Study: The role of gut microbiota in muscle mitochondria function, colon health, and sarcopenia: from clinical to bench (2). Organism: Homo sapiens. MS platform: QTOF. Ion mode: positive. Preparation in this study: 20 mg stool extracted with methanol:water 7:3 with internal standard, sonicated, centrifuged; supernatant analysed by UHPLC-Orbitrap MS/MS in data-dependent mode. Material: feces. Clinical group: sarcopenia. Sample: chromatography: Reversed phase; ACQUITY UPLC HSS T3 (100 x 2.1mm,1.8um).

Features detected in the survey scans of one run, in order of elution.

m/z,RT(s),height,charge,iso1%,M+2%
369.132,242,5.0e2,-,-,-
321.168,242,4.6e2,-,-,-
262.981,242,3.1e2,-,-,-
334.166,242,6.1e2,-,-,-
69.995,242,2.9e2,-,-,-
295.152,243,7.7e2,-,-,-
255.159,243,5.7e2,-,-,-
572.808,243,3.4e2,-,-,-
383.110,243,9.1e2,-,-,-
378.154,243,6.0e2,-,-,-
297.168,243,5.6e2,-,-,-
397.256,243,5.2e2,-,-,-
323.185,243,4.3e2,-,-,-
309.130,243,2.9e2,-,-,-
403.740,244,1.1e3,2,41,-
310.201,244,1.1e3,-,-,-
401.262,244,9.9e2,-,-,-
789.442,244,8.9e2,-,-,-
567.298,244,6.1e2,-,-,-
361.120,244,4.3e2,-,-,-
338.094,244,3.9e2,-,-,-
367.127,244,2.7e2,-,-,-
222.076,244,1.4e3,-,-,-
291.113,244,9.4e2,-,-,-
349.118,244,7.9e2,-,-,-
176.070,244,7.5e2,-,-,-
206.081,244,7.2e2,-,-,-
91.055,244,4.4e2,-,-,-
158.061,244,4.2e2,-,-,-
244.028,245,7.9e2,-,-,-
367.186,245,7.7e2,-,-,-
333.123,245,5.4e2,-,-,-
134.060,245,5.1e2,-,-,-
307.109,245,4.5e2,-,-,-
285.054,245,4.0e2,-,-,-
389.168,245,3.9e2,-,-,-
208.060,245,3.9e2,-,-,-
162.054,245,3.4e2,-,-,-
591.315,245,3.1e2,-,-,-
250.045,245,2.7e2,-,-,-
275.118,245,6.6e2,-,-,-
448.227,245,4.9e2,-,-,-
118.066,245,4.2e2,-,-,-
361.170,245,2.5e2,-,-,-
873.463,246,1.0e3,-,-,-
263.124,246,3.8e2,-,-,-
381.115,246,8.8e2,-,-,-
376.159,246,5.1e2,-,-,-
267.158,246,3.2e2,-,-,-
589.312,247,1.0e3,2,42,-
575.843,247,3.1e2,-,-,-
109.101,247,7.2e2,-,-,-
594.819,247,5.3e2,2,57,-
423.275,248,1.1e3,2,44,-
425.753,248,9.7e2,2,60,-
269.138,248,3.8e2,-,-,-
293.136,248,5.9e2,-,-,-
428.231,248,4.7e2,-,-,-
375.129,248,4.0e2,-,-,-
81.033,248,2.8e2,-,-,-
93.070,248,2.6e2,-,-,-
611.826,249,7.2e2,-,-,-
912.533,249,1.3e3,1,48,-
619.311,249,4.5e2,-,-,-
363.177,249,2.9e2,-,-,-
383.217,250,1.4e3,-,-,-
258.134,250,8.2e2,-,-,-
405.198,250,7.6e2,-,-,-
616.834,250,6.9e2,-,-,-
470.241,250,5.7e2,-,-,-
409.160,250,4.4e2,-,-,-
277.141,250,3.5e2,-,-,-
237.148,251,6.8e2,-,-,-
455.158,251,5.0e2,-,-,-
197.153,251,3.1e2,-,-,-
239.164,251,5.6e2,-,-,-
445.288,252,1.1e3,2,47,-
447.766,252,1.0e3,2,49,-
872.538,252,8.5e2,-,-,-
425.146,252,7.4e2,-,-,-
338.967,252,4.5e2,-,-,-
319.154,252,4.1e2,-,-,-
219.139,252,2.8e2,-,-,-
638.847,252,1.2e3,2,50,-
641.325,252,5.7e2,2,62,-
635.306,252,5.2e2,-,-,-
159.992,252,3.3e2,-,-,-
619.869,253,3.6e2,-,-,-
489.776,253,1.1e3,2,45,-
956.559,253,7.0e2,-,-,-
299.147,253,2.3e2,-,-,-
487.299,254,1.4e3,2,42,-
381.200,254,7.2e2,-,-,-
307.191,254,5.9e2,-,-,-
492.254,254,3.7e2,-,-,-
311.146,254,2.9e2,-,-,-
141.040,254,3.4e2,-,-,-
660.859,255,1.2e3,2,51,-
310.129,255,6.7e2,-,-,-
663.337,255,6.2e2,2,58,-
137.060,255,4.5e2,-,-,-
195.137,255,3.6e2,-,-,-
469.779,255,6.1e2,-,-,-
104.993,255,5.7e2,-,-,-
467.301,256,6.6e2,-,-,-
182.049,256,5.6e2,-,-,-
353.169,256,3.2e2,-,-,-
157.974,256,2.8e2,-,-,-
509.311,256,8.3e2,-,-,-
223.024,256,6.5e2,-,-,-
299.011,256,6.2e2,-,-,-
265.023,256,4.3e2,-,-,-
107.967,256,4.0e2,-,-,-
141.023,257,8.9e2,-,-,-
511.789,257,7.1e2,2,49,-
336.114,257,5.2e2,-,-,-
130.159,257,3.5e2,-,-,-
230.073,258,1.2e3,-,-,-
682.873,258,1.1e3,2,72,-
263.113,258,7.4e2,-,-,-
685.351,258,7.1e2,2,54,-
405.199,258,6.0e2,-,-,-
223.087,258,4.2e2,-,-,-
263.174,258,7.0e2,-,-,-
468.248,258,5.3e2,-,-,-
232.070,258,3.6e2,-,-,-
489.315,259,6.5e2,-,-,-
491.792,259,4.9e2,-,-,-
322.100,259,4.2e2,-,-,-
336.166,259,3.0e2,-,-,-
531.324,260,5.9e2,-,-,-
277.141,260,2.7e2,-,-,-
704.885,260,1.1e3,2,59,-
707.363,260,6.8e2,2,52,-
83.086,260,5.8e2,-,-,-
245.123,260,3.5e2,-,-,-
376.160,260,3.1e2,-,-,-
405.245,261,4.2e2,-,-,-
211.134,261,3.0e2,-,-,-
201.087,261,6.5e2,-,-,-
55.055,261,5.6e2,-,-,-
375.188,262,8.3e2,-,-,-
57.071,262,5.6e2,-,-,-
513.805,262,3.8e2,-,-,-
264.075,262,6.5e2,-,-,-
231.112,262,5.5e2,-,-,-
343.103,262,5.0e2,-,-,-
283.083,262,4.3e2,-,-,-
511.328,262,3.6e2,-,-,-
726.898,263,9.2e2,2,100,-
101.096,263,6.5e2,-,-,-
729.376,263,6.3e2,2,66,-
337.174,263,1.1e3,-,-,-
359.157,263,9.4e2,-,-,-
378.154,263,7.8e2,-,-,-
377.229,263,6.9e2,-,-,-
385.125,263,4.8e2,-,-,-
159.992,264,2.6e2,-,-,-
748.911,265,8.9e2,2,87,-
383.217,265,8.4e2,-,-,-
405.199,265,5.2e2,-,-,-
751.389,265,4.9e2,2,72,-
288.253,265,4.8e2,-,-,-
258.134,265,4.5e2,-,-,-
499.963,265,3.5e2,-,-,-
386.061,265,6.7e2,-,-,-
533.341,265,4.9e2,-,-,-
235.000,265,3.6e2,-,-,-
591.316,265,3.3e2,-,-,-
309.167,266,3.0e2,-,-,-
765.415,267,1.3e3,2,57,-
377.143,267,1.0e3,-,-,-
136.076,267,7.7e2,-,-,-
210.112,267,6.3e2,-,-,-
773.402,267,4.5e2,2,69,-
596.306,267,4.4e2,-,-,-
770.924,267,1.0e3,2,72,-
514.638,267,5.4e2,3,81,-
241.144,267,3.6e2,-,-,-
512.985,267,3.5e2,3,94,-
107.967,268,3.0e2,-,-,-
275.109,269,1.4e3,-,-,-
787.428,269,1.1e3,2,69,-
163.093,269,6.8e2,-,-,-
530.965,269,4.9e2,-,-,-
795.414,269,3.3e2,-,-,-
220.127,269,1.5e3,-,-,-
529.313,269,8.5e2,3,60,-
792.937,269,6.2e2,2,90,-
162.087,269,6.0e2,-,-,-
495.280,269,5.9e2,-,-,-
472.293,269,5.4e2,-,-,-
527.661,269,5.3e2,3,61,-
135.098,269,5.0e2,-,-,-
134.091,269,4.5e2,-,-,-
304.120,270,7.3e2,-,-,-
282.138,270,7.2e2,-,-,-
306.264,270,5.8e2,-,-,-
814.949,270,5.1e2,-,-,-
543.989,271,8.4e2,3,78,-
